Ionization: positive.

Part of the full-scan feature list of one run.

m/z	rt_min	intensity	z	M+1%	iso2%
429.319	13.83	6.1e0	-	-	-
297.264	13.83	3.0e0	-	-	-
182.970	13.84	3.3e1	-	-	-
161.975	13.84	7.1e0	-	-	-
243.886	13.85	3.7e1	-	-	-
427.387	13.85	6.1e0	-	-	-
102.007	13.85	4.1e0	-	-	-
114.080	13.85	4.1e0	-	-	-
178.991	13.86	7.1e0	-	-	-
110.520	13.86	5.1e0	-	-	-
578.554	13.86	3.0e0	-	-	-
156.991	13.87	8.2e0	-	-	-
138.984	13.88	1.7e1	-	-	-
702.551	13.88	8.1e0	-	-	-
715.212	13.88	5.1e0	-	-	-
114.015	13.89	9.1e0	-	-	-
102.131	13.89	7.1e0	-	-	-
113.969	13.89	1.3e1	-	-	-
114.966	13.89	3.0e0	-	-	-
293.891	13.90	3.0e0	-	-	-
100.015	13.91	1.9e1	-	-	-
465.271	13.91	9.1e0	-	-	-
140.473	13.91	7.1e0	-	-	-
483.422	13.91	4.1e0	-	-	-
113.519	13.92	7.1e0	-	-	-
260.894	13.92	3.0e0	-	-	-
224.988	13.92	3.0e0	-	-	-
101.507	13.93	1.0e1	-	-	-
102.126	13.93	7.5e0	-	-	-
140.997	13.94	3.8e1	-	-	-
102.509	13.94	4.1e0	-	-	-
182.969	13.95	3.2e1	-	-	-
101.072	13.95	1.8e1	-	-	-
286.914	13.95	1.1e1	-	-	-
138.975	13.96	1.0e1	-	-	-
385.284	13.96	3.0e0	-	-	-
110.021	13.97	2.2e1	-	-	-
417.249	13.97	4.1e0	-	-	-
113.967	13.99	1.3e1	-	-	-
124.956	13.99	8.1e0	-	-	-
144.984	14.00	1.4e1	-	-	-
619.452	14.00	7.1e0	-	-	-
163.996	14.00	6.1e0	-	-	-
128.948	14.00	6.2e0	-	-	-
102.133	14.01	1.0e1	-	-	-
156.997	14.01	8.2e0	-	-	-
161.980	14.01	7.4e0	-	-	-
171.149	14.01	4.1e0	-	-	-
848.618	14.01	3.0e0	-	-	-
273.891	14.01	2.0e0	-	-	-
186.987	14.02	3.5e1	-	-	-
137.965	14.02	1.0e1	-	-	-
478.436	14.02	4.1e0	-	-	-
112.857	14.02	3.0e0	-	-	-
112.518	14.03	3.4e1	-	-	-
570.469	14.03	1.2e1	-	-	-
142.994	14.04	1.8e1	-	-	-
746.553	14.05	1.2e1	-	-	-
149.016	14.05	6.1e0	-	-	-
113.017	14.06	3.5e1	-	-	-
188.975	14.06	6.9e0	-	-	-
183.958	14.06	5.1e0	-	-	-
109.518	14.06	5.1e0	-	-	-
101.073	14.07	2.0e1	-	-	-
140.998	14.08	3.8e1	-	-	-
632.610	14.08	4.1e0	-	-	-
443.339	14.09	1.2e1	-	-	-
114.014	14.09	1.0e1	-	-	-
167.998	14.09	8.1e0	-	-	-
160.989	14.09	4.1e0	-	-	-
145.956	14.10	2.1e1	-	-	-
590.583	14.10	4.1e0	-	-	-
101.007	14.10	1.2e1	-	-	-
115.967	14.11	2.8e1	-	-	-
245.885	14.11	2.6e1	-	-	-
110.023	14.11	1.4e1	-	-	-
183.966	14.11	9.1e0	-	-	-
619.454	14.11	9.1e0	-	-	-
137.966	14.13	1.0e1	-	-	-
539.189	14.13	9.1e0	-	-	-
510.444	14.13	7.1e0	-	-	-
703.531	14.13	4.1e0	-	-	-
223.992	14.15	2.4e1	-	-	-
141.987	14.16	4.0e1	-	-	-
142.998	14.16	1.3e1	-	-	-
156.995	14.17	1.0e1	-	-	-
117.959	14.17	9.1e0	-	-	-
620.606	14.17	5.1e0	-	-	-
660.656	14.18	3.0e0	-	-	-
466.266	14.19	1.6e1	-	-	-
422.381	14.19	1.2e1	-	-	-
137.962	14.19	8.1e0	-	-	-
112.966	14.19	7.1e0	-	-	-
102.510	14.19	5.1e0	-	-	-
113.519	14.20	5.1e0	-	-	-
112.521	14.21	3.4e1	-	-	-
443.344	14.21	9.1e0	-	-	-
482.409	14.21	9.1e0	-	-	-
487.378	14.21	8.1e0	-	-	-
145.959	14.21	2.5e1	-	-	-
